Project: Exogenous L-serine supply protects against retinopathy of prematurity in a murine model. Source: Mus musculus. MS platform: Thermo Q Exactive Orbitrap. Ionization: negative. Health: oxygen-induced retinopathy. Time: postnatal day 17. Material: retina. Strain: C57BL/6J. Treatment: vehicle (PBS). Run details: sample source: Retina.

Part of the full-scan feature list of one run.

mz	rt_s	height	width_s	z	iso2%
273.8899	889	4.9e4	89	-	-
484.0475	889	3.2e4	8	1	-
312.8900	889	2.9e4	15	-	-
134.0458	889	1.5e4	26	-	-
274.8713	889	1.4e4	12	-	-
252.9231	890	6.7e4	109	-	-
535.5851	890	5.6e4	11	2	-
269.5173	890	3.9e4	8	-	-
231.0301	890	3.8e4	8	-	-
260.5120	890	2.2e4	8	-	-
356.3863	890	1.8e4	8	3	-
330.9005	890	1.4e4	32	-	-
308.5061	890	1.2e4	8	-	-
240.8695	891	4.0e4	10	-	-
234.8709	891	2.4e4	10	-	-
546.0745	891	1.9e4	11	2	-
239.8703	891	1.7e4	10	-	-
238.8688	893	2.4e4	10	-	-
237.8699	893	2.3e4	10	-	-
242.8716	893	1.3e4	10	-	-
236.8692	893	1.2e4	11	-	-
665.2136	894	1.9e4	11	1	-
80.9639	897	3.9e4	19	-	-
113.9353	898	1.6e4	8	-	-
188.9643	898	1.3e4	54	-	-
79.9561	900	2.4e4	11	-	-
126.9036	901	8.8e4	504	-	-
94.9959	904	2.5e4	21	-	-
274.9052	904	1.3e4	77	-	-
255.8793	905	1.2e4	66	-	-
196.9274	908	1.8e4	96	-	-
134.0457	908	1.2e4	32	-	-
165.0179	909	5.6e4	14	1	-
209.0078	909	5.5e4	8	1	-
116.9504	909	1.7e4	6	-	-
94.9627	911	2.6e4	11	-	-
116.9045	911	1.8e4	11	-	-
194.8559	911	1.3e4	11	-	-
513.1640	911	1.3e4	51	-	-
256.8945	912	1.6e4	84	-	-
237.9064	914	3.5e4	21	-	-
162.9586	914	1.7e4	43	-	-
116.9497	915	1.7e4	7	-	-
203.1024	915	1.6e4	10	-	-
116.9036	915	1.4e4	10	-	-
196.9747	916	3.9e4	10	-	-
94.9963	916	2.5e4	22	-	-
221.0294	919	1.6e4	37	-	-
234.9201	919	1.5e4	37	-	-
521.9824	919	1.3e4	11	-	-
188.9379	919	1.2e4	42	-	-
485.1329	921	1.7e4	51	-	-
499.1484	921	1.7e4	51	1	-
208.9333	921	1.4e4	39	-	-
156.9536	921	1.3e4	43	-	-
313.1634	921	1.2e4	76	-	-
174.9533	922	7.1e4	40	-	-
194.9384	922	6.0e4	58	-	-
156.9427	922	3.0e4	18	-	-
116.9043	922	1.5e4	10	-	-
147.0284	923	3.6e4	25	-	-
94.9625	923	2.6e4	10	-	-
183.9986	923	1.7e4	113	-	-
198.9897	923	1.1e4	28	-	-
174.9607	925	1.4e4	40	-	-
172.9155	925	1.2e4	17	-	-
80.9639	926	3.4e4	45	-	-
233.9230	926	2.3e4	35	1	-
256.9599	926	1.3e4	44	-	-
197.9925	926	1.3e4	42	-	-
222.9136	926	1.3e4	42	-	-
155.9455	927	5.5e4	42	-	-
292.8904	927	4.8e4	36	-	-
310.9009	927	3.3e4	36	-	-
134.9717	927	2.5e4	68	-	-
178.9823	927	1.7e4	44	-	-
167.9819	927	1.4e4	64	-	-
235.9523	927	1.3e4	72	-	-
234.9311	929	1.5e4	62	-	-
139.0057	929	1.2e4	54	-	-
293.8899	929	1.2e4	35	-	-
94.9957	930	2.2e4	13	-	-
286.0558	933	3.1e4	7	-	-
304.0664	933	1.5e4	7	-	-
109.0394	934	5.5e4	33	1	-
147.0662	934	1.8e4	12	-	-
68.0129	934	1.5e4	11	-	-
95.0238	934	1.3e4	36	-	-
380.0281	936	7.2e4	10	1	-
362.0175	936	5.6e4	10	-	-
173.0078	936	3.6e4	13	-	-
441.9835	936	3.4e4	10	-	-
343.0463	936	3.2e4	14	-	-
417.9918	936	3.0e4	9	-	-
685.0954	936	2.5e4	10	-	-
90.0085	936	2.0e4	25	-	-
171.0663	936	1.8e4	24	-	-
632.2361	936	1.7e4	9	-	-
402.9838	936	1.5e4	11	-	-
105.0445	936	1.5e4	32	-	-
